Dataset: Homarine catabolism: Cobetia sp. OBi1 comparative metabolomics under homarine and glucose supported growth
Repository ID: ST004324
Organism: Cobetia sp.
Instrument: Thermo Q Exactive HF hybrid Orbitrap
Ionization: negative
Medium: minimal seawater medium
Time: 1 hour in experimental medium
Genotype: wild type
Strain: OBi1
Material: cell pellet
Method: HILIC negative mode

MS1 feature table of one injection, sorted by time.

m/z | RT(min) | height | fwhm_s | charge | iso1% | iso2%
297.153 | 8.71 | 3.0e4 | 44 | - | - | -
174.954 | 8.71 | 2.8e4 | 13 | - | - | -
225.026 | 8.73 | 1.5e5 | 32 | - | - | -
96.921 | 8.73 | 1.2e5 | 15 | - | - | -
155.910 | 8.73 | 6.2e4 | 17 | - | - | -
61.027 | 8.73 | 5.2e4 | 21 | - | - | -
150.886 | 8.73 | 4.5e4 | 30 | - | - | -
133.059 | 8.73 | 2.8e4 | 13 | - | - | -
146.045 | 8.73 | 2.8e4 | 23 | - | - | -
178.054 | 8.73 | 2.7e4 | 11 | - | - | -
223.029 | 8.75 | 1.7e5 | 31 | - | - | -
336.899 | 8.75 | 1.1e5 | 31 | - | - | -
235.953 | 8.75 | 5.4e4 | 16 | - | - | -
234.921 | 8.75 | 4.7e4 | 16 | - | - | -
319.056 | 8.75 | 3.9e4 | 7 | - | - | -
131.035 | 8.76 | 1.5e5 | 8 | - | - | -
130.040 | 8.76 | 1.5e5 | 9 | - | - | -
198.078 | 8.76 | 5.7e4 | 7 | - | - | -
149.046 | 8.76 | 4.1e4 | 9 | - | - | -
190.073 | 8.76 | 3.7e4 | 11 | - | - | -
118.040 | 8.78 | 1.2e5 | 10 | - | - | -
122.035 | 8.78 | 8.3e4 | 13 | - | - | -
113.035 | 8.78 | 8.2e4 | 37 | - | - | -
227.023 | 8.78 | 5.4e4 | 26 | - | - | -
76.987 | 8.78 | 5.2e4 | 16 | - | - | -
172.062 | 8.78 | 4.9e4 | 10 | - | - | -
69.008 | 8.78 | 4.6e4 | 9 | - | - | -
173.082 | 8.78 | 4.5e4 | 12 | - | - | -
108.056 | 8.78 | 4.4e4 | 6 | - | - | -
187.062 | 8.78 | 4.1e4 | 47 | - | - | -
162.842 | 8.78 | 3.7e4 | 37 | - | - | -
128.998 | 8.80 | 1.8e5 | 15 | - | - | -
173.046 | 8.80 | 2.9e4 | 4 | - | - | -
130.995 | 8.82 | 1.2e5 | 20 | - | - | -
81.045 | 8.83 | 2.0e5 | 21 | - | - | -
96.921 | 8.83 | 1.4e5 | 4 | - | - | -
197.807 | 8.83 | 3.8e4 | 39 | - | - | -
293.115 | 8.83 | 2.9e4 | 11 | - | - | -
337.898 | 8.83 | 2.7e4 | 29 | - | - | -
125.035 | 8.85 | 2.0e5 | 21 | - | - | -
